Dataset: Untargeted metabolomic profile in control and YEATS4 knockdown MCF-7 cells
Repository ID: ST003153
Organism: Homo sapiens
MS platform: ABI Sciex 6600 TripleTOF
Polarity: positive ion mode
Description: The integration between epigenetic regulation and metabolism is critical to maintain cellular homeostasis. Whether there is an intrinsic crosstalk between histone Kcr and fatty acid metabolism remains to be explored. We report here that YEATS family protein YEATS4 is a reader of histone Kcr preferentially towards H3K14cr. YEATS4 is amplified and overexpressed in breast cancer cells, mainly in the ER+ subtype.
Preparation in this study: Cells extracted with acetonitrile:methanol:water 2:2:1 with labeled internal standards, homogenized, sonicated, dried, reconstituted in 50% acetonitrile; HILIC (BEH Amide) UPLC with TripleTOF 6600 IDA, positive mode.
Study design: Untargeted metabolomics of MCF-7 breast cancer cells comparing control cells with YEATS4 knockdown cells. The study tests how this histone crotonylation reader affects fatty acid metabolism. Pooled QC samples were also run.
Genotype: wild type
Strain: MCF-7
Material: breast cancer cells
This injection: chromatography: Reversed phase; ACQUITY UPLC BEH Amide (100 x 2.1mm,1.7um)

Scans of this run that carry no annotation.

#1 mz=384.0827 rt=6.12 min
mzs = [325.004,86.097,285.012,344.089,104.109,166.066,184.079,362.103,266.102,266.999,204.096,258.118,265.114,384.077,71.076,125.009,126.060,138.058,182.088,211.022,228.981,278.088,280.981,282.999,287.149,322.059,324.022,139.002];
intensities = [1.000,0.146,0.107,0.107,0.073,0.056,0.056,0.056,0.044,0.044,0.033,0.033,0.033,0.033,0.022,0.022,0.022,0.022,0.022,0.022,0.022,0.022,0.022,0.022,0.022,0.022,0.022,0.011];

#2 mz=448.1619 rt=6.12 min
mzs = [280.103,221.029,104.112,325.004,191.040,198.980,86.101,98.987,279.250,80.914,109.039,222.092,233.073,251.286,258.118,284.305,336.779,384.077,406.450,416.404];
intensities = [1.000,0.433,0.344,0.056,0.045,0.045,0.033,0.022,0.022,0.011,0.011,0.011,0.011,0.011,0.011,0.011,0.011,0.011,0.011,0.011];

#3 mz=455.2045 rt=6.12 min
mzs = [280.103,221.029,104.111,86.101];
intensities = [1.000,0.383,0.229,0.030];

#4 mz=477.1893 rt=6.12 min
mzs = [280.103,221.029,104.111,86.099,220.078,279.257];
intensities = [1.000,0.388,0.298,0.026,0.013,0.013];

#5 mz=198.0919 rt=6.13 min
mzs = [98.982,153.074,97.001,152.086,54.987,71.960,136.095,138.066,138.971,170.067,56.969,61.989,64.908,66.904,68.077,69.075,70.960,72.084,76.107,78.946,115.904,119.087,120.143,122.011,123.059,124.854,126.131,130.018];
intensities = [1.000,0.464,0.232,0.232,0.116,0.116,0.116,0.116,0.116,0.116,0.099,0.099,0.099,0.099,0.099,0.099,0.099,0.099,0.099,0.099,0.099,0.099,0.099,0.099,0.099,0.099,0.099,0.099];

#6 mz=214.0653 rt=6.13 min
mzs = [70.067,151.024,44.049,83.064,153.030,56.024,56.962,67.978,71.071,72.019,95.062,109.993,123.034,125.017,126.030,131.048,174.066,178.800,179.076,191.937,127.059,129.938,136.996,144.161,146.841,149.128,150.832,152.926];
intensities = [1.000,1.000,0.667,0.667,0.667,0.333,0.333,0.333,0.333,0.333,0.333,0.333,0.333,0.333,0.333,0.333,0.333,0.333,0.333,0.333,0.286,0.286,0.286,0.286,0.286,0.286,0.286,0.286];

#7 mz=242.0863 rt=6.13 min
mzs = [110.073,83.060,156.086,95.063,98.976,125.006,134.077,136.057,139.052,149.041,81.040,82.050,84.064,91.990,93.047,99.988,129.106,138.074,141.101,152.076,157.013,161.068,176.018,178.069,182.065,187.887,191.916,205.071];
intensities = [1.000,0.097,0.097,0.065,0.065,0.065,0.065,0.065,0.065,0.065,0.032,0.032,0.032,0.032,0.032,0.032,0.032,0.032,0.032,0.032,0.032,0.032,0.032,0.032,0.032,0.032,0.032,0.032];

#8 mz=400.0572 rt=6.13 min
mzs = [340.978,86.097,110.074,221.023,250.098,85.068,94.971,136.047,153.025,157.919,191.044,226.100,280.093,328.161,347.811,350.655,363.921,256.862,257.123,261.023,264.941,265.265,266.033,277.997,279.064,281.091,282.294,283.278];
intensities = [1.000,0.292,0.194,0.194,0.194,0.097,0.097,0.097,0.097,0.097,0.097,0.097,0.097,0.097,0.097,0.097,0.097,0.083,0.083,0.083,0.083,0.083,0.083,0.083,0.083,0.083,0.083,0.083];

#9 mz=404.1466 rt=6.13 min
mzs = [266.104,284.116,86.101,250.142,368.134,240.109,104.114,184.083,207.026,386.137,70.065,404.152,115.078,166.070,267.001,281.058,285.014,309.053,60.080,125.009,127.070,141.128,149.012,181.024,184.971,198.977,212.866,214.044];
intensities = [1.000,0.983,0.709,0.468,0.413,0.373,0.213,0.213,0.171,0.171,0.128,0.128,0.085,0.085,0.085,0.085,0.085,0.085,0.043,0.043,0.043,0.043,0.043,0.043,0.043,0.043,0.043,0.043];

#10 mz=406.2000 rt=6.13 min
mzs = [126.058,203.117,138.061,116.077,86.101,186.083,204.096,266.115,60.048,84.051,97.031,104.111,144.073,168.064,185.104,240.103,250.149,284.127,347.098,368.118,70.065,105.111,130.063,139.059,156.074,157.059,160.096,170.058];
intensities = [1.000,0.996,0.854,0.683,0.512,0.512,0.512,0.512,0.342,0.342,0.342,0.342,0.342,0.342,0.342,0.342,0.342,0.342,0.342,0.342,0.171,0.171,0.171,0.171,0.171,0.171,0.171,0.171];

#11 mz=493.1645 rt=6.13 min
mzs = [296.078,104.109,236.997,280.112,86.103,203.113,221.021,116.082,126.055,220.075,220.211,228.071,255.995,281.096,297.083,309.209,316.122,349.070,351.287,358.177,378.742,406.133,430.033,434.155,454.109,316.677,316.982,317.691];
intensities = [1.000,0.842,0.305,0.152,0.055,0.055,0.055,0.028,0.028,0.028,0.028,0.028,0.028,0.028,0.028,0.028,0.028,0.028,0.028,0.028,0.028,0.028,0.028,0.028,0.028,0.024,0.024,0.024];

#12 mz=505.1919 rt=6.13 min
mzs = [280.107,248.077,296.076,104.109,221.023,237.008,188.995,213.124,86.099,163.814,174.081,176.106,198.125,220.069,243.052,302.199,337.078,359.103,392.170,428.152,437.784,450.064,471.194,487.098,330.132,332.019,335.933,337.886];
intensities = [1.000,0.698,0.678,0.562,0.273,0.205,0.137,0.137,0.068,0.068,0.068,0.068,0.068,0.068,0.068,0.068,0.068,0.068,0.068,0.068,0.068,0.068,0.068,0.068,0.059,0.059,0.059,0.059];

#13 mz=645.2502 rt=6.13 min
mzs = [448.160,280.100,645.244,104.109,258.125,433.203,438.273,477.205,130.941,149.109,170.921,221.017,225.838,282.070,283.782,320.855,388.095,389.104,405.040,465.916,505.162,542.127,542.873,557.078,581.498,622.610,469.344,470.322];
intensities = [1.000,0.896,0.206,0.103,0.103,0.103,0.103,0.103,0.052,0.052,0.052,0.052,0.052,0.052,0.052,0.052,0.052,0.052,0.052,0.052,0.052,0.052,0.052,0.052,0.052,0.052,0.044,0.044];

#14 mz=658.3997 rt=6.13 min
mzs = [658.401,244.170,280.098,448.154,504.300,258.120,477.186,84.864,104.108,105.943,118.078,221.027,251.823,254.005,262.043,274.065,296.071,302.147,310.191,400.066,401.056,446.249,456.340,472.281,483.055,497.409,524.096,530.479];
intensities = [1.000,0.256,0.140,0.140,0.140,0.105,0.070,0.035,0.035,0.035,0.035,0.035,0.035,0.035,0.035,0.035,0.035,0.035,0.035,0.035,0.035,0.035,0.035,0.035,0.035,0.035,0.035,0.035];

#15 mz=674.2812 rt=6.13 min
mzs = [280.100,477.183,658.427,258.122,104.109,221.021,674.284,62.947,185.225,220.075,265.243,281.101,290.222,296.071,296.332,302.130,318.227,373.229,409.797,417.256,499.141,504.307,506.186,512.094,514.778,529.046,546.031,608.690];
intensities = [1.000,0.937,0.281,0.211,0.141,0.141,0.141,0.070,0.070,0.070,0.070,0.070,0.070,0.070,0.070,0.070,0.070,0.070,0.070,0.070,0.070,0.070,0.070,0.070,0.070,0.070,0.070,0.070];

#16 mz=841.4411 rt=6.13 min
mzs = [841.443,104.109,280.107,261.032,296.078,415.020,56.053,164.057,258.116,302.138,333.178,417.159,455.917,473.763,474.984,497.870,499.103,541.672,608.575,614.003,628.223,632.895,640.896,650.729,666.043,718.933,744.011,763.950];
intensities = [1.000,0.031,0.031,0.020,0.020,0.020,0.010,0.010,0.010,0.010,0.010,0.010,0.010,0.010,0.010,0.010,0.010,0.010,0.010,0.010,0.010,0.010,0.010,0.010,0.010,0.010,0.010,0.010];

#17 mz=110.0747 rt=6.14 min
mzs = [56.052,83.063,93.047,81.048,66.035,82.054,54.036,110.073,42.035,69.049,41.043,45.067,46.071,49.061,55.045,67.045,73.064,76.058,80.921,43.052,43.941,46.970,57.930,62.038,63.915,64.078,64.914,65.039];
intensities = [1.000,0.676,0.578,0.320,0.292,0.172,0.083,0.062,0.042,0.042,0.021,0.021,0.021,0.021,0.021,0.021,0.021,0.021,0.021,0.018,0.018,0.018,0.018,0.018,0.018,0.018,0.018,0.018];

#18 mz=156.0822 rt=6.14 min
mzs = [110.076,83.063,93.049,82.055,56.051,81.046,95.063,68.052,66.035,111.059];
intensities = [1.000,0.741,0.364,0.178,0.096,0.083,0.075,0.035,0.019,0.010];

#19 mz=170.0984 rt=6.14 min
mzs = [124.092,83.063,96.071,110.075,81.048,109.079,97.080,56.050,93.047,68.051,95.064,82.054,125.074,67.043,107.067,41.038,80.056,42.033,44.050,66.037,111.057];
intensities = [1.000,0.680,0.339,0.226,0.202,0.202,0.167,0.134,0.121,0.115,0.067,0.061,0.032,0.026,0.023,0.015,0.015,0.011,0.011,0.011,0.011];

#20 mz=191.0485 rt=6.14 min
mzs = [124.092,56.051,83.062,84.044,96.069,109.083,148.123,68.051,93.051,95.064,103.035,108.907,41.041,47.074,62.983,80.047,81.045,82.054,85.052,86.052,97.080,98.069,128.067,133.059,133.169,145.082,146.069,129.104];
intensities = [1.000,0.800,0.600,0.600,0.600,0.600,0.600,0.400,0.400,0.400,0.400,0.400,0.200,0.200,0.200,0.200,0.200,0.200,0.200,0.200,0.200,0.200,0.200,0.200,0.200,0.200,0.200,0.171];

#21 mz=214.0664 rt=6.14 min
mzs = [70.065,77.042,96.069,148.118,153.036,56.965,71.076,111.970,122.988,127.095,133.964,136.067,151.022,154.126,42.911,45.053,46.020,138.986,141.080,141.877,142.034,142.955,143.955,144.169,145.074,146.110,147.822,149.005];
intensities = [1.000,1.000,1.000,1.000,1.000,0.500,0.500,0.500,0.500,0.500,0.500,0.500,0.500,0.500,0.428,0.428,0.428,0.428,0.428,0.428,0.428,0.428,0.428,0.428,0.428,0.428,0.428,0.428];

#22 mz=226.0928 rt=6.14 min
mzs = [86.100,125.003,167.017,166.072,124.011,71.074,122.986,98.987,104.109,56.966,60.084,64.983,96.012,97.994,226.094,45.034,56.052,70.069,94.990,107.052,185.038,51.967,53.036,59.048,77.040,79.057,80.972,111.059];
intensities = [1.000,0.634,0.530,0.327,0.295,0.225,0.209,0.143,0.112,0.067,0.067,0.067,0.067,0.067,0.067,0.045,0.045,0.045,0.045,0.045,0.045,0.022,0.022,0.022,0.022,0.022,0.022,0.022];

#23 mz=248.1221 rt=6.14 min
mzs = [85.031,86.099,58.064,60.085,84.082,95.064,121.066,144.109,204.132,57.038,59.074,61.010,67.056,70.064,71.076,87.021,98.989,102.059,102.933,111.048,112.076,123.070,124.007,125.005,130.055,133.032,166.061,167.010];
intensities = [1.000,0.402,0.161,0.161,0.161,0.161,0.161,0.161,0.161,0.080,0.080,0.080,0.080,0.080,0.080,0.080,0.080,0.080,0.080,0.080,0.080,0.080,0.080,0.080,0.080,0.080,0.080,0.080];

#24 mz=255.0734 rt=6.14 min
mzs = [123.058,84.046,126.027,106.030,164.044,80.049,125.043,153.036,192.036,57.033,71.013,85.034,43.017,73.029,78.036,83.062,108.016,127.989,130.053,133.056,171.055,197.031,238.047,52.003,55.024,56.055,82.067,87.047];
intensities = [1.000,0.099,0.087,0.068,0.058,0.046,0.046,0.046,0.046,0.035,0.035,0.035,0.023,0.023,0.023,0.023,0.023,0.023,0.023,0.023,0.023,0.023,0.023,0.012,0.012,0.012,0.012,0.012];

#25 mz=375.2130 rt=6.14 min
mzs = [375.217,123.059,70.064,115.092,127.089,116.076,130.053,158.100,172.119,175.130,200.098,220.074,258.114,302.143,60.043,74.073,86.083,112.041,126.033,144.075,144.926,148.037,156.071,157.103,163.102,164.102,169.066,187.091];
intensities = [1.000,0.800,0.600,0.600,0.600,0.400,0.400,0.400,0.400,0.400,0.400,0.400,0.400,0.400,0.200,0.200,0.200,0.200,0.200,0.200,0.200,0.200,0.200,0.200,0.200,0.200,0.200,0.200];

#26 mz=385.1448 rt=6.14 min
mzs = [134.032,136.065,88.025,266.106,326.009,86.096,325.007,70.065,116.073,172.115,207.026,240.112,375.217,87.108,97.028,103.000,104.116,122.073,125.058,130.042,155.050,156.085,157.087,158.096,185.108,193.230,196.148,221.061];
intensities = [1.000,0.978,0.197,0.173,0.145,0.087,0.087,0.058,0.058,0.058,0.058,0.058,0.058,0.029,0.029,0.029,0.029,0.029,0.029,0.029,0.029,0.029,0.029,0.029,0.029,0.029,0.029,0.029];

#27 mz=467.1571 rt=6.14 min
mzs = [467.161,335.105,280.115,287.085,104.111,134.035,136.067,221.036,292.155,348.055,449.078,49.041,86.095,129.071,164.055,181.032,203.063,247.768,250.078,260.011,266.106,302.079,324.113,324.974,339.182,421.880,444.272,336.315];
intensities = [1.000,0.045,0.033,0.033,0.022,0.022,0.022,0.022,0.022,0.022,0.022,0.011,0.011,0.011,0.011,0.011,0.011,0.011,0.011,0.011,0.011,0.011,0.011,0.011,0.011,0.011,0.011,0.010];

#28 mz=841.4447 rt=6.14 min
mzs = [841.448,467.158,335.107,104.106,261.882,280.103,296.079,375.162,437.767,445.140,511.141,526.283,527.238,533.507,615.129,695.205,732.358,823.424,545.031,546.623,547.843,548.573,550.622,552.745,552.874,553.462,559.346,559.536];
intensities = [1.000,0.082,0.024,0.012,0.012,0.012,0.012,0.012,0.012,0.012,0.012,0.012,0.012,0.012,0.012,0.012,0.012,0.012,0.010,0.010,0.010,0.010,0.010,0.010,0.010,0.010,0.010,0.010];

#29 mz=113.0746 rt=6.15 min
mzs = [70.069,41.041,69.054,80.055,42.034,43.071,54.035,68.053,96.056,43.983,46.949,53.016,56.049,59.037,59.912,60.976,63.038,65.888,67.033,78.995,81.063,82.055,84.082,87.086,97.940,98.973,99.950,102.046];
intensities = [1.000,0.500,0.500,0.500,0.250,0.250,0.250,0.250,0.250,0.214,0.214,0.214,0.214,0.214,0.214,0.214,0.214,0.214,0.214,0.214,0.214,0.214,0.214,0.214,0.214,0.214,0.214,0.214];

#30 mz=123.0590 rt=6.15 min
mzs = [42.034,80.050,78.036,41.028,123.061,53.041,82.053,40.020,54.035,68.052,40.907,41.910,51.020,52.019,78.931,93.049,94.069,96.052,105.051,106.032,43.990,46.938,49.996,61.892,62.030,64.931,70.032,75.913];
intensities = [1.000,0.795,0.248,0.138,0.130,0.062,0.062,0.041,0.041,0.041,0.021,0.021,0.021,0.021,0.021,0.021,0.021,0.021,0.021,0.021,0.018,0.018,0.018,0.018,0.018,0.018,0.018,0.018];

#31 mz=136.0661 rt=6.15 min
mzs = [119.038,136.067,92.026,67.031,109.017,65.042,80.055,91.060,94.037,40.019,55.033,77.041,82.044,109.887,123.058,40.968,41.967,43.018,44.950,53.039,54.001,55.991,56.893,61.955,69.067,72.981,74.894,78.040];
intensities = [1.000,0.354,0.151,0.090,0.090,0.060,0.060,0.060,0.060,0.030,0.030,0.030,0.030,0.030,0.030,0.026,0.026,0.026,0.026,0.026,0.026,0.026,0.026,0.026,0.026,0.026,0.026,0.026];

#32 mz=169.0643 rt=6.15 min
mzs = [134.065,96.047,57.072,152.072,77.042,81.060,106.064,119.045,124.075,44.049,68.050,73.090,79.065,94.042,98.046,100.116,103.936,104.948,108.068,109.014,110.073,111.056,123.073,151.046,42.035,45.925,50.951,89.949];
intensities = [1.000,0.367,0.121,0.121,0.080,0.080,0.080,0.080,0.080,0.040,0.040,0.040,0.040,0.040,0.040,0.040,0.040,0.040,0.040,0.040,0.040,0.040,0.040,0.040,0.034,0.034,0.034,0.034];

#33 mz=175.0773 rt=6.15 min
mzs = [84.083,70.068,88.041,56.051,67.055,42.034,74.028,43.020,112.078,60.059,95.052,44.051,86.009,101.025,147.028,158.036,46.035,57.072,59.062,65.042,68.051,85.085,98.068,99.007,130.101,152.078,53.039,69.074];
intensities = [1.000,0.747,0.245,0.100,0.097,0.095,0.073,0.068,0.068,0.055,0.055,0.041,0.041,0.041,0.041,0.041,0.027,0.027,0.027,0.027,0.027,0.027,0.027,0.027,0.027,0.027,0.014,0.014];

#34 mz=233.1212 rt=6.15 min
mzs = [72.083,55.057,70.034,74.024,88.041,57.060,84.083,112.077,116.045,134.052,56.054,58.067,69.034,73.013,96.879,117.091,130.048,143.033,151.033,170.078,190.166,233.125,135.965,137.067,149.950,150.096,154.011,154.968];
intensities = [1.000,0.131,0.051,0.051,0.051,0.034,0.034,0.034,0.034,0.034,0.017,0.017,0.017,0.017,0.017,0.017,0.017,0.017,0.017,0.017,0.017,0.017,0.015,0.015,0.015,0.015,0.015,0.015];

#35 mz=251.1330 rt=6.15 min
mzs = [130.053,84.046,223.983,196.970,72.081,142.054,152.078,128.072,59.049,98.065,124.078,170.088,188.101,216.101,55.058,68.056,86.064,96.048,102.060,114.063,56.053,57.035,70.069,76.027,82.063,85.035,88.040,103.059];
intensities = [1.000,0.610,0.487,0.228,0.191,0.191,0.191,0.153,0.115,0.115,0.115,0.115,0.115,0.115,0.076,0.076,0.076,0.076,0.076,0.076,0.038,0.038,0.038,0.038,0.038,0.038,0.038,0.038];

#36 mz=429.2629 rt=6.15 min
mzs = [429.267,116.076,342.181,115.090,130.053,170.018,368.024,386.027,70.068,158.100,214.067,254.018,314.202,332.222,46.064,109.032,175.124,192.967,210.973,213.132,268.003,269.127,297.163,300.209,324.035,324.164,350.019,411.250];
intensities = [1.000,0.099,0.099,0.079,0.079,0.079,0.079,0.079,0.059,0.059,0.059,0.059,0.059,0.059,0.040,0.040,0.040,0.040,0.040,0.040,0.040,0.040,0.040,0.040,0.040,0.040,0.040,0.040];

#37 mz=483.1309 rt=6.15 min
mzs = [483.136,429.264,116.074,147.081,342.175,465.219,104.119,162.991,182.086,201.102,226.094,227.149,237.053,258.134,270.131,273.953,280.108,314.194,317.028,319.269,325.699,359.271,368.064,386.033,390.950,440.061,466.277,293.966];
intensities = [1.000,0.223,0.149,0.149,0.149,0.149,0.074,0.074,0.074,0.074,0.074,0.074,0.074,0.074,0.074,0.074,0.074,0.074,0.074,0.074,0.074,0.074,0.074,0.074,0.074,0.074,0.074,0.064];

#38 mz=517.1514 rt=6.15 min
mzs = [280.103,221.025,104.109,517.157,86.097,258.125,259.117,260.039,428.091,483.130];
intensities = [1.000,0.230,0.172,0.062,0.030,0.015,0.015,0.015,0.015,0.015];

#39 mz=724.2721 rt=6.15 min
mzs = [280.103,221.032,260.034,104.112,509.049,517.138,61.984,135.980,187.016,195.802,258.125,424.366,484.397,492.831,498.975,508.044,540.973,524.997,526.477,527.022,536.423,538.485,541.542,542.255,542.677,548.284,552.375,554.001];
intensities = [1.000,0.102,0.076,0.051,0.051,0.051,0.025,0.025,0.025,0.025,0.025,0.025,0.025,0.025,0.025,0.025,0.025,0.022,0.022,0.022,0.022,0.022,0.022,0.022,0.022,0.022,0.022,0.022];

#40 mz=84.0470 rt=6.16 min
mzs = [42.036,84.046,56.054,41.042,43.021,44.012,55.022,52.996,45.055,45.908,51.967,54.015,60.987,62.094,65.949,68.050,69.061,70.954,71.076,75.008,78.071,82.076];
intensities = [1.000,0.848,0.457,0.163,0.163,0.163,0.163,0.082,0.070,0.070,0.070,0.070,0.070,0.070,0.070,0.070,0.070,0.070,0.070,0.070,0.070,0.070];

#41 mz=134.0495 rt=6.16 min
mzs = [74.027,70.029,43.020,64.929,46.033,56.052,88.045,41.038,72.046,40.921,43.999,44.915,53.061,56.971,58.070,58.984,59.993,60.958,61.059,62.912,65.055,66.035,68.050,71.032,72.887,75.030,75.982,77.041];
intensities = [1.000,0.403,0.365,0.161,0.108,0.108,0.108,0.054,0.054,0.046,0.046,0.046,0.046,0.046,0.046,0.046,0.046,0.046,0.046,0.046,0.046,0.046,0.046,0.046,0.046,0.046,0.046,0.046];

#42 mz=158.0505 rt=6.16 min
mzs = [43.019,83.064,70.030,88.045,110.074,99.010,74.025,112.080,60.046,71.013,93.048,53.005,56.051,68.053,81.048,82.054,84.084,85.068,95.066,111.079,44.052,46.031,46.942,54.982,57.940,58.071,58.996,66.036];
intensities = [1.000,0.932,0.882,0.646,0.628,0.572,0.368,0.295,0.221,0.221,0.221,0.147,0.147,0.147,0.147,0.147,0.147,0.147,0.147,0.147,0.074,0.074,0.074,0.074,0.074,0.074,0.074,0.074];

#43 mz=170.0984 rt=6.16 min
mzs = [124.089,83.063,96.071,97.080,109.080,81.046,68.050,56.050,95.063,107.064,67.044,93.047,125.074,42.034,41.041,82.068,66.036,80.051,170.100];
intensities = [1.000,0.698,0.479,0.190,0.167,0.136,0.104,0.095,0.084,0.053,0.041,0.038,0.035,0.026,0.024,0.014,0.011,0.011,0.011];

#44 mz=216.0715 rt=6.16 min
mzs = [44.050,98.987,62.059];
intensities = [1.000,0.050,0.011];

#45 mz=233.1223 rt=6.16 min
mzs = [72.083,55.057,74.027,70.065,88.041,134.048,84.047,53.039,56.050,57.060,130.098,170.086,58.063,59.050,73.012,85.035,86.009,87.045,100.044,110.077,116.044,132.049,142.086,162.002,169.099,187.077,215.098,151.140];
intensities = [1.000,0.073,0.073,0.059,0.059,0.059,0.044,0.029,0.029,0.029,0.029,0.029,0.015,0.015,0.015,0.015,0.015,0.015,0.015,0.015,0.015,0.015,0.015,0.015,0.015,0.015,0.015,0.013];

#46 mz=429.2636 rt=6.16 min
mzs = [429.266,386.027,170.016,324.025,368.018,268.003,116.074,210.977,332.211,342.183,115.092,192.955,254.009,350.003,70.070,130.059,140.086,169.022,173.097,175.120,197.991,226.134,228.985,252.002,293.976,308.982,314.194,324.166];
intensities = [1.000,0.708,0.524,0.455,0.422,0.263,0.225,0.211,0.169,0.169,0.101,0.101,0.101,0.101,0.068,0.068,0.068,0.068,0.068,0.068,0.068,0.068,0.068,0.068,0.068,0.068,0.068,0.068];

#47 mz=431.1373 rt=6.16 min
mzs = [216.072,44.051,198.060,62.062,173.025];
intensities = [1.000,0.433,0.375,0.315,0.048];

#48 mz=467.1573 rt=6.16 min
mzs = [467.155,216.068,198.056,62.062,287.091,335.105,203.059,252.171,44.038,70.070,86.099,100.998,169.143,173.023,177.002,201.081,218.054,222.130,246.085,266.122,285.126,292.138,298.259,321.157,322.708,325.364,339.311,352.075];
intensities = [1.000,0.301,0.095,0.061,0.060,0.056,0.022,0.022,0.011,0.011,0.011,0.011,0.011,0.011,0.011,0.011,0.011,0.011,0.011,0.011,0.011,0.011,0.011,0.011,0.011,0.011,0.011,0.011];

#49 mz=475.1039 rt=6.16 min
mzs = [260.036,198.980,167.984,467.155,242.025,186.002,217.001,321.984,238.052,280.100,320.042,352.970];
intensities = [1.000,0.157,0.042,0.042,0.025,0.019,0.019,0.019,0.013,0.013,0.013,0.013];

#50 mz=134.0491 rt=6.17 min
mzs = [74.025,70.032,43.021,46.033,88.040,66.036,77.898,85.929,107.045,41.040,43.973,46.921,50.954,53.966,58.061,59.052,59.991,61.028,63.060,63.924,64.929,67.883,71.069,75.960,81.943,88.936,94.031,98.022];
intensities = [1.000,0.583,0.149,0.100,0.100,0.050,0.050,0.050,0.050,0.043,0.043,0.043,0.043,0.043,0.043,0.043,0.043,0.043,0.043,0.043,0.043,0.043,0.043,0.043,0.043,0.043,0.043,0.043];

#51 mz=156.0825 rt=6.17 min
mzs = [110.074,83.063,93.047,82.054,56.051,95.063,81.046,68.050,66.035,111.057];
intensities = [1.000,0.666,0.366,0.169,0.093,0.087,0.076,0.040,0.021,0.011];
